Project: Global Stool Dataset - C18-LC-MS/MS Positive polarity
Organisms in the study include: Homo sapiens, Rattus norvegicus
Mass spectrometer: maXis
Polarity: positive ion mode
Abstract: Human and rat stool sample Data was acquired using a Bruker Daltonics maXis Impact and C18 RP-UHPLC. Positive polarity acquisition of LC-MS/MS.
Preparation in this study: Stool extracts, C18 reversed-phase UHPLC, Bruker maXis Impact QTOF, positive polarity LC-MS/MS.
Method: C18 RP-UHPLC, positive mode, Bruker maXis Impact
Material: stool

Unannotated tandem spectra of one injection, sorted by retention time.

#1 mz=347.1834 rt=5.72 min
```
180.1017:43.5
196.0704:23.6
207.1186:32.2
229.1284:41.9
238.0366:24.0
257.1273:54.3
269.1296:23.6
285.1240:100.0
286.1205:30.0
345.2602:24.7
```

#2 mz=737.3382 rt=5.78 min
```
166.0818:23.5
180.1010:79.5
250.1057:100.0
301.1507:26.2
303.1667:47.4
343.1634:55.9
425.1746:23.4
447.1731:21.7
469.1576:29.5
591.3160:45.6
```

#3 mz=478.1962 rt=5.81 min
```
164.0692:15.6
166.0852:13.8
319.1054:11.0
325.1151:12.1
337.1174:30.3
343.1636:17.0
353.1115:98.9
354.1195:67.7
355.1264:100.0
356.1318:19.7
```

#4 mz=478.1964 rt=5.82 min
```
124.0768:16.5
164.0704:17.9
166.0840:26.9
180.0993:19.5
319.1064:21.3
337.1169:27.4
343.1619:25.9
353.1124:100.0
354.1175:68.8
355.1264:99.4
```

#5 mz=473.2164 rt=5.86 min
```
124.0761:61.6
135.0811:30.1
157.1021:32.6
159.1142:30.3
166.0847:75.1
180.1007:100.0
197.0958:39.7
303.1615:48.0
343.1631:99.8
345.1400:51.8
```

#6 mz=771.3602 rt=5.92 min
```
180.1010:21.1
284.1272:96.6
285.1333:18.7
296.1255:40.4
301.1529:40.8
303.1677:31.6
343.1653:100.0
344.1675:27.3
591.3162:28.3
646.2725:17.6
```

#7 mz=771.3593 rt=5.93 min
```
284.1268:100.0
296.1270:40.0
301.1542:51.6
303.1707:32.7
343.1668:85.3
466.2277:20.1
467.2334:21.0
526.2104:22.4
584.2769:20.7
591.3191:39.6
```

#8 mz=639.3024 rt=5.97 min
```
166.0844:44.7
180.1020:34.3
257.1201:23.4
289.1575:19.2
301.1544:100.0
302.1540:33.7
329.1491:30.4
343.1649:41.4
429.1616:32.3
431.1798:44.4
```

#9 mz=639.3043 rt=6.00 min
```
124.0745:28.8
166.0872:43.1
180.1027:78.6
208.0933:24.1
289.1512:30.2
301.1561:100.0
303.1686:40.6
329.1555:24.5
398.2103:32.8
429.1700:55.3
```

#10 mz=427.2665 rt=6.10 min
```
124.0742:12.1
162.1094:9.6
166.0867:26.5
180.1017:31.5
216.1395:9.5
233.0863:8.8
303.1655:9.6
343.1663:13.5
344.1716:14.2
427.2679:100.0
```

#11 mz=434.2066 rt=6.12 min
```
130.0637:22.0
144.0433:100.0
146.0261:11.4
148.0747:12.4
164.0701:19.6
166.0853:28.0
192.0647:11.9
291.1127:21.1
309.1248:48.2
311.1369:17.7
```

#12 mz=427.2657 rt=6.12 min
```
166.0847:21.7
180.1004:33.8
181.1030:9.2
196.1037:7.6
301.1553:7.1
303.1724:9.2
334.1628:6.8
343.1650:25.3
344.1701:7.2
427.2639:100.0
```
